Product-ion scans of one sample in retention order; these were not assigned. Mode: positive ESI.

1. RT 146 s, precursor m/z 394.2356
**over 25%** 139.085, 167.130, 201.115, 223.091, 229.118, 233.148, 237.121, 303.088, 305.165, 334.171, 360.203, 375.126, 378.194, 391.205

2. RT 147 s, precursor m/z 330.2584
**over 25%** 149.060, 171.148, 199.143, 231.170
**5 to 25%** 105.033, 120.080, 132.104, 159.079, 172.152, 173.129, 185.165, 200.145, 213.158, 295.124

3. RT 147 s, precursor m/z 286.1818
**over 25%** 172.060
**5 to 25%** 87.063, 97.031, 144.064, 154.054, 173.063, 204.801, 235.116, 240.156, 251.080, 252.095, 269.089, 284.156, 284.298

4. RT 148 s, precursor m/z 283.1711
**over 25%** 172.060, 251.088, 265.140, 281.136
**5 to 25%** 142.084, 144.066, 156.076, 171.073, 196.064, 217.124, 227.075, 229.136, 247.133, 268.075

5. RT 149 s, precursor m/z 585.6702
**over 25%** 110.069, 129.103, 181.052, 189.085, 219.076, 244.134, 283.149, 325.120, 352.156, 366.141, 387.147, 474.883, 583.105, 583.204

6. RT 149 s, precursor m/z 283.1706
**over 25%** 172.063, 265.141, 281.137
**5 to 25%** 99.043, 115.038, 116.071, 118.065, 119.085, 136.079, 138.067, 190.097, 213.073, 239.176, 270.195

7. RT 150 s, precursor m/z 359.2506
**over 25%** 163.074, 200.140, 228.135
**5 to 25%** 105.033, 164.077, 183.113, 188.070, 205.097, 229.118, 246.145, 296.196, 314.205, 342.199, 357.184

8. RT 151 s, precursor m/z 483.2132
**over 25%** 107.085, 137.060, 155.044, 166.127, 250.077, 255.137, 283.155, 307.134, 311.174, 315.119, 374.186, 392.202, 406.932, 425.154

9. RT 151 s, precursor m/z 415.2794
**over 25%** 133.086, 177.112
**5 to 25%** 134.089, 178.113, 205.100, 221.140, 239.136, 265.166, 283.180, 309.184, 327.206, 328.204, 371.228, 413.504

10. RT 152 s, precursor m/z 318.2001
**over 25%** 188.068, 205.097
**5 to 25%** 118.066, 132.079, 142.061, 149.060, 157.134, 163.078, 201.096, 231.110, 272.155, 277.114, 283.153, 303.126

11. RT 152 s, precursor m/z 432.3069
**over 25%** 133.085, 177.113, 415.253
**5 to 25%** 221.138, 265.163, 283.174, 309.187, 327.203, 371.228, 416.257, 417.258, 429.212
**up to 5%** 187.069, 423.968

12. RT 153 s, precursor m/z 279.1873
**over 25%** 120.081, 166.086
**5 to 25%** 103.054, 121.083, 132.100
**up to 5%** 139.051, 167.092, 211.144, 230.085, 231.108, 233.163, 262.138, 263.130, 277.112

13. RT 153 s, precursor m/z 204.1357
**over 25%** 158.118
**5 to 25%** 132.102, 143.106, 159.122
**up to 5%** 102.057, 106.079, 144.110, 159.023, 176.135, 185.080, 188.095, 190.083, 202.087, 202.176

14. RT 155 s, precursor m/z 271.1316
**over 25%** 123.040, 152.066, 157.061, 169.083, 173.058, 175.120, 195.027, 197.093, 208.041, 211.071, 212.078, 223.094, 247.022, 269.135

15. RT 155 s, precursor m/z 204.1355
**over 25%** 143.106, 158.117, 202.179
**5 to 25%** 91.056, 99.076, 119.089, 132.102, 133.101, 134.972, 149.101, 151.059, 159.121, 167.115, 195.008

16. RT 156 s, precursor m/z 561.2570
**over 25%** 213.042, 387.132
**5 to 25%** 181.050, 195.032, 201.133, 214.046, 231.055, 232.060, 249.065, 385.151, 388.136, 389.150, 390.129, 405.149

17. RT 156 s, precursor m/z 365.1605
**over 25%** 110.073, 141.111, 163.071, 164.055, 171.148, 199.149, 201.093, 202.167, 225.088, 242.140, 243.102, 277.159, 279.102, 363.138

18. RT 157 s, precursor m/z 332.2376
**over 25%** 105.033, 149.059, 201.123, 219.134
**5 to 25%** 150.063, 167.070, 173.128, 221.100, 249.089, 249.131, 253.120, 277.122, 295.132, 314.205

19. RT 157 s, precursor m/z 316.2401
**over 25%** 105.035, 149.060, 157.133, 185.127, 188.067
**5 to 25%** 106.039, 117.062, 132.082, 132.104, 158.139, 203.138, 205.097, 211.089, 301.155

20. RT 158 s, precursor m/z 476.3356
**over 25%** 459.280
**5 to 25%** 133.086, 177.112, 221.139, 265.163, 460.283, 461.283
**up to 5%** 134.089, 175.094, 309.190, 327.199, 353.216, 371.228, 415.257

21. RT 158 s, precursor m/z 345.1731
**over 25%** 105.033, 163.076, 185.164, 213.158
**5 to 25%** 155.089, 211.076, 216.143, 225.087, 229.155, 233.151, 245.186, 291.096, 309.107, 328.213

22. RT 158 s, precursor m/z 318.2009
**over 25%** 118.065, 132.082, 159.092, 205.097, 301.154
**5 to 25%** 115.054, 127.053, 143.070, 144.082, 150.063, 188.071, 203.135, 225.106, 298.116

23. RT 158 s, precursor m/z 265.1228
**over 25%** 249.112
**5 to 25%** 115.054, 116.062, 129.070, 157.067, 160.055, 187.074, 203.074, 204.075, 205.087, 207.101, 217.085, 219.101, 250.112

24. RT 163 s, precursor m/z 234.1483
**over 25%** 173.081, 217.107
**5 to 25%** 111.045, 155.070, 199.095, 218.111
**up to 5%** 99.042, 101.060, 127.077, 129.056, 214.071, 216.104, 217.146, 219.109

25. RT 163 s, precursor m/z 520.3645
**over 25%** 177.113, 503.307
**5 to 25%** 133.086, 221.139, 244.090, 265.164, 339.165, 353.218, 357.176, 504.308
**up to 5%** 175.094, 397.239, 459.278, 505.310

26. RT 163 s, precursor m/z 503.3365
**over 25%** 133.086, 177.111, 221.137
**5 to 25%** 131.072, 134.087, 175.097, 179.121, 181.048, 267.157, 283.174, 302.172, 309.197, 415.258, 459.282

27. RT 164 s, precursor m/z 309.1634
**over 25%** 103.055, 123.056, 139.050, 155.107, 215.061, 219.126, 241.087, 245.153, 257.153, 275.154, 282.106, 298.121, 307.110, 307.151

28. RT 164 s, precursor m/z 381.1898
**over 25%** 163.072, 197.119, 363.154, 364.166, 379.195
**5 to 25%** 113.011, 141.057, 160.076, 187.055, 250.079, 325.152, 325.787, 331.837, 357.218

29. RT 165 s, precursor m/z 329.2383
**over 25%** 149.060, 175.117
**5 to 25%** 105.032, 120.078, 125.098, 155.047, 217.117, 266.158, 270.166, 271.131, 289.079, 293.115, 309.204, 327.212

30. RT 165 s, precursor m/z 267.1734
**over 25%** 120.083, 131.085, 138.051, 156.073, 167.079, 215.109, 229.079, 249.110, 265.103, 265.143
**5 to 25%** 167.111, 189.088, 204.165, 231.151

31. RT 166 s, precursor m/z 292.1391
**over 25%** 122.027, 153.092, 203.074, 228.105, 274.113
**5 to 25%** 171.101, 172.099, 203.103, 206.115, 231.145, 246.122, 247.117, 248.164, 256.111

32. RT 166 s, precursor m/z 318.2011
**over 25%** 115.053, 117.057, 130.065, 132.080, 144.081, 159.091, 265.144, 301.156, 302.158
**5 to 25%** 117.073, 149.057, 273.160, 283.159, 299.141

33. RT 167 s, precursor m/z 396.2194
**over 25%** 203.121, 231.115
**5 to 25%** 104.054, 120.082, 158.100, 166.087, 201.123, 204.126, 205.114, 232.115, 265.155, 266.161, 275.068, 287.123

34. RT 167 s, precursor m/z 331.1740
**over 25%** 105.033, 137.060, 149.060, 150.064, 151.074, 181.061, 195.081, 253.120, 285.112, 287.128, 313.143
**5 to 25%** 189.090, 255.104, 288.132

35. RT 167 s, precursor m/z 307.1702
**over 25%** 123.084, 156.078, 166.101, 177.118, 181.049, 223.094, 244.069, 249.733, 264.118, 264.170, 268.049, 277.056, 286.078, 291.169

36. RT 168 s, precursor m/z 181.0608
**over 25%** 93.072, 95.017, 108.020, 110.036, 123.005, 123.082, 138.032, 153.054, 154.055, 171.064
**5 to 25%** 107.009, 131.033, 163.045, 164.078

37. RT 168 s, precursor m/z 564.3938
**over 25%** 177.111, 547.332
**5 to 25%** 133.086, 221.137, 265.167, 307.149, 337.102, 353.223, 459.281, 548.334, 549.336
**up to 5%** 283.173, 327.198, 503.305

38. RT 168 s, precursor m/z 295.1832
**over 25%** 121.038, 131.050, 139.051, 151.039, 293.142
**5 to 25%** 82.866, 117.067, 120.045, 133.064, 166.065, 181.050, 226.082, 271.126, 279.139

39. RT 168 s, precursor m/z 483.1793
**over 25%** 181.049
**5 to 25%** 110.035, 137.061, 182.053, 183.052, 199.060, 231.066, 239.089, 265.105, 265.140, 301.084, 325.093, 343.100, 344.105

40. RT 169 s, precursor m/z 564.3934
**over 25%** 547.332, 548.338
**5 to 25%** 133.086, 145.057, 166.088, 177.111, 219.120, 221.140, 307.148, 309.191, 310.186, 337.102, 503.305, 549.335

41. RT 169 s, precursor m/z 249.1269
**over 25%** 107.046, 115.056, 128.061, 129.071, 131.088, 141.071, 144.058, 145.064, 159.079, 160.050, 161.093, 187.075, 204.076, 221.119

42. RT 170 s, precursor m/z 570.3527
**over 25%** 127.040, 167.071, 174.939, 201.091, 249.119, 251.102, 267.125, 294.138, 307.148, 337.107, 361.163, 362.170, 414.106, 568.348

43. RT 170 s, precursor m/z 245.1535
**over 25%** 125.095, 171.101, 189.114
**5 to 25%** 97.102, 107.086, 133.101, 135.080, 153.089, 183.098, 190.115, 191.111, 211.135, 225.155, 227.125

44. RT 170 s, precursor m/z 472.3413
**over 25%** 227.175, 246.145
**5 to 25%** 141.103, 199.179, 212.091, 228.135, 229.120, 247.148, 260.158, 341.216, 359.228, 360.230, 470.152, 470.306

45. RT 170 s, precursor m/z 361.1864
**over 25%** 105.033, 163.074, 199.180
**5 to 25%** 121.066, 137.059, 147.043, 164.076, 181.087, 200.184, 227.174, 228.179, 279.098, 317.134, 331.142

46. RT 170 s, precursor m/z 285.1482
**over 25%** 105.033, 125.093, 141.071, 146.101, 147.090, 166.137, 189.092, 211.097, 229.224, 249.147, 258.091, 265.147, 269.115, 274.079

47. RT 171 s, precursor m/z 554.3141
**over 25%** 337.103
**5 to 25%** 104.069, 111.042, 155.068, 181.057, 196.097, 239.092, 240.098, 249.111, 267.155, 338.105, 439.164, 482.782, 536.267

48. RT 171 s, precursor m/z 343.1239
**over 25%** 105.033, 163.076, 181.049
**5 to 25%** 109.027, 113.025, 155.073, 164.078, 165.087, 182.053, 199.064, 225.106, 267.159, 325.095, 341.196

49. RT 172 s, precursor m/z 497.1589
**over 25%** 181.049, 343.103
**5 to 25%** 139.036, 140.047, 153.054, 171.064, 182.053, 199.061, 267.154, 325.091, 344.102, 495.185
**up to 5%** 155.073, 337.105

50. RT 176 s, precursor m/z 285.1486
**over 25%** 104.078, 119.085, 125.060, 167.110, 184.129, 204.142, 206.101, 219.143, 247.083, 247.110, 247.136, 265.145, 275.113, 283.115

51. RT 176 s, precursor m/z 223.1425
**over 25%** 117.069, 133.064, 135.079, 139.113, 147.114, 163.135, 169.014, 175.074, 198.149, 201.083, 207.090, 207.137, 214.123, 221.119

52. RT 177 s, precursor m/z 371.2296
**over 25%** 133.101, 137.096, 191.142, 209.153
**5 to 25%** 115.054, 117.070, 122.070, 134.105, 135.081, 138.095, 149.131, 192.147, 348.158, 369.219

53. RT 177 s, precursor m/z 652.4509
**over 25%** 635.382, 636.389
**5 to 25%** 125.062, 133.088, 177.112, 181.049, 221.138, 265.166, 337.105, 353.210, 371.238, 393.192, 407.176, 637.385

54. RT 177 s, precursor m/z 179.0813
**over 25%** 107.071, 163.132
**5 to 25%** 107.054, 133.066, 137.057, 138.008, 144.041, 145.121, 147.047, 153.060, 155.042, 155.974, 161.060, 164.142

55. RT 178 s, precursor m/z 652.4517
**over 25%** 177.109, 337.105, 635.384, 636.386
**5 to 25%** 131.068, 133.086, 175.098, 221.138, 292.127, 309.176, 338.110, 367.205, 590.301, 637.409

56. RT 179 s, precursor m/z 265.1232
**over 25%** 115.054, 173.061, 190.063, 203.071, 205.085, 206.088, 217.084
**5 to 25%** 102.046, 116.057, 117.070, 128.063, 130.041, 147.044, 174.064

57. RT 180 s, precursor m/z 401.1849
**over 25%** 156.057, 167.071, 185.114, 205.083, 217.086, 218.089, 239.090, 247.092, 272.147, 330.108, 331.115, 351.122, 383.148, 384.151

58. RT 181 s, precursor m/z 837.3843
**over 25%** 173.061, 205.085, 217.085, 265.107, 315.089, 330.109, 401.158
**5 to 25%** 159.083, 167.069, 190.064, 206.089, 266.114, 316.090, 419.171

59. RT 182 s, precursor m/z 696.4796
**over 25%** 679.409
**5 to 25%** 133.085, 177.115, 221.135, 227.057, 235.134, 265.168, 351.185, 416.209, 513.228, 600.201, 658.527, 680.417, 681.427

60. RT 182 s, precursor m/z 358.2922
**over 25%** 105.033, 163.076, 199.180, 227.173, 245.185
**5 to 25%** 111.076, 133.087, 147.095, 166.091, 177.109, 200.181, 220.157, 265.091, 294.183

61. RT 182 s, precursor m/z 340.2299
**over 25%** 105.032, 163.075, 177.111, 338.107, 338.194
**5 to 25%** 107.083, 133.086, 181.049, 185.119, 221.137, 243.151, 265.176, 279.148, 338.341

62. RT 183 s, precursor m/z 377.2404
**over 25%** 125.098, 171.101, 189.111
**5 to 25%** 97.101, 105.031, 107.084, 143.105, 172.105, 179.068, 190.114, 193.156, 211.169, 212.173, 213.178

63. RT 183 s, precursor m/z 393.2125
**over 25%** 137.095, 202.096, 211.089, 211.170, 233.165, 234.176, 261.159, 270.113, 279.170, 299.137, 311.672, 337.965, 377.332, 391.176

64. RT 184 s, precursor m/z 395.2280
**over 25%** 123.082, 182.143, 233.078, 241.065, 284.160, 310.089, 359.242, 376.710, 385.443, 392.193, 392.692, 393.187
**5 to 25%** 280.177, 293.126

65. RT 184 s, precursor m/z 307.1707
**over 25%** 149.021, 161.101, 173.040, 185.083, 191.005, 200.127, 209.158, 223.132, 234.162, 256.824, 259.200, 263.159, 305.134, 305.214

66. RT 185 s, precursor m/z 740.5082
**over 25%** 177.115, 265.105, 307.155, 317.170, 453.289, 723.438, 724.441
**5 to 25%** 119.080, 131.065, 176.100, 205.049, 213.122, 616.334, 636.388

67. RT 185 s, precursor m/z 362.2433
**over 25%** 105.033, 133.087, 155.098, 163.076, 164.080, 177.109, 199.124, 221.138
**5 to 25%** 127.109, 243.150, 265.158, 325.207, 327.208, 343.197

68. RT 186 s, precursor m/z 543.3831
**over 25%** 157.133, 185.127, 228.135, 246.145, 298.212, 359.230, 412.257, 413.240, 526.324
**5 to 25%** 166.085, 212.092, 299.214, 360.233, 498.328

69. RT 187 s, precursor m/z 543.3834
**over 25%** 246.144, 298.212, 359.230, 412.254, 413.242, 526.322
**5 to 25%** 157.133, 166.089, 185.128, 228.135, 247.149, 299.217, 360.233, 498.330

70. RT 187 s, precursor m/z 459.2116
**over 25%** 104.021, 137.059, 147.105, 182.093, 185.110, 191.074, 207.055, 259.069, 271.177, 297.139, 300.132, 334.094, 407.219, 447.899

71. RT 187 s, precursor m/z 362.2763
**over 25%** 105.035, 163.074, 251.201, 308.223, 326.230
**5 to 25%** 123.117, 164.078, 200.128, 215.182, 233.191, 243.102, 269.215, 280.233, 329.096

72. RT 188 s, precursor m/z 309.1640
**over 25%** 291.134
**5 to 25%** 292.138
**up to 5%** 273.125, 307.152

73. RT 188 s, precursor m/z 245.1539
**over 25%** 121.101, 135.115, 139.111, 163.112, 181.123, 183.131, 198.187, 227.127, 228.136
**5 to 25%** 93.066, 107.089, 164.118, 209.120, 211.132

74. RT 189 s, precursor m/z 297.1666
**over 25%** 133.064, 257.246
**5 to 25%** 99.081, 103.055, 105.071, 107.050, 134.070, 161.096, 167.071, 185.096, 191.101, 211.150, 217.135, 297.168

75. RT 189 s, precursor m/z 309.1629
**over 25%** 291.134, 292.139
**5 to 25%** 105.074, 125.099, 149.095, 165.090, 172.058, 197.126, 234.144, 249.121, 261.070, 293.139, 293.177, 307.151

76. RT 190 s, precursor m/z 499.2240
**over 25%** 139.039, 187.112, 225.105, 267.090, 283.150, 314.099, 335.156, 337.103, 342.667, 371.123, 377.231, 408.168, 496.178, 497.177

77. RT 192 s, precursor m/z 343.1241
**over 25%** 105.034, 163.075, 181.049
**5 to 25%** 122.037, 131.051, 137.060, 138.029, 145.068, 164.078, 251.198, 295.134, 325.091, 326.096, 326.235

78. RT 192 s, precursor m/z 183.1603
**over 25%** 156.137, 181.050
**5 to 25%** 102.093, 107.089, 109.105, 123.006, 127.004, 135.081, 137.096, 153.053, 154.059, 157.141, 171.065, 181.018

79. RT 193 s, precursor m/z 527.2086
**over 25%** 181.049
**5 to 25%** 125.061, 153.055, 154.059, 182.054, 185.081, 199.059, 325.092, 343.102
**up to 5%** 140.050, 183.051, 275.092, 326.095, 344.102

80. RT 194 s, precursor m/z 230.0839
**over 25%** 105.033, 149.060, 211.097
**5 to 25%** 150.063, 151.065, 160.991, 179.002, 212.099
**up to 5%** 106.038, 197.010, 207.057, 213.102, 215.021, 228.161

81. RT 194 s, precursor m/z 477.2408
**over 25%** 223.074, 279.139, 297.148, 298.154
**5 to 25%** 151.038, 181.066, 211.072, 219.078, 237.089, 251.111, 265.144, 267.163, 283.025, 373.099

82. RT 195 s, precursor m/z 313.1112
**over 25%** 105.032, 149.060
**5 to 25%** 106.036, 129.092, 149.132, 151.036, 152.039, 224.084, 261.158, 275.202, 293.168, 295.085, 297.146, 297.207

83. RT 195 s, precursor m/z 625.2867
**over 25%** 181.050, 265.143, 343.103
**5 to 25%** 153.056, 182.054, 199.059, 201.125, 217.119, 281.132, 311.143, 312.180, 337.204, 344.106
**up to 5%** 133.068

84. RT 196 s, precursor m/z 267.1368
**over 25%** 231.138, 249.145, 265.141
**5 to 25%** 131.085, 135.085, 137.059, 169.097, 172.120, 185.134, 189.128, 207.100, 215.141, 232.135, 248.130

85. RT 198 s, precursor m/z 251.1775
**over 25%** 109.101, 119.091, 121.103, 135.079, 143.074, 175.112, 193.121, 197.133, 204.153, 216.146, 220.089, 233.109, 249.109, 249.144

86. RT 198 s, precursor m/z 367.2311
**over 25%** 251.124, 365.135, 365.195
**5 to 25%** 91.058, 117.067, 120.083, 195.096, 215.095, 216.116, 252.080, 252.128, 307.162, 309.168, 313.178

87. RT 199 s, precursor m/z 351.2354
**over 25%** 130.067, 143.110, 219.120, 235.090, 272.106, 273.097, 293.129, 295.046, 323.105, 332.218, 334.218, 340.125, 349.164, 349.199

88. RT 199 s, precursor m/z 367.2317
**over 25%** 365.137
**5 to 25%** 251.125, 267.164, 291.153, 293.140, 309.167, 349.203, 365.194
**up to 5%** 113.102, 133.086, 249.127, 277.142, 305.169, 364.917

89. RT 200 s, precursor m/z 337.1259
**over 25%** 335.181
**5 to 25%** 96.083, 108.019, 130.065, 151.116, 176.071, 195.060, 217.105, 222.077, 237.108, 273.184, 296.948, 321.170, 335.142

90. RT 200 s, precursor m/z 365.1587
**over 25%** 108.872, 153.098, 167.072, 170.151, 209.155, 227.151, 234.147, 251.123, 266.193, 273.194, 336.938, 349.201, 363.185, 363.324

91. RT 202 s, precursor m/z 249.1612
**over 25%** 94.030, 95.084, 97.062, 107.087, 110.037, 114.970, 147.121, 175.060, 179.092, 181.058, 185.132, 215.022, 220.101, 231.092

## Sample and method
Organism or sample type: Homo sapiens
MS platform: maXis
Study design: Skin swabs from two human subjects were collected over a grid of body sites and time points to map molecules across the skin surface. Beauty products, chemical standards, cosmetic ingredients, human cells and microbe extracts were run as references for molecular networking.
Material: skin swab
Data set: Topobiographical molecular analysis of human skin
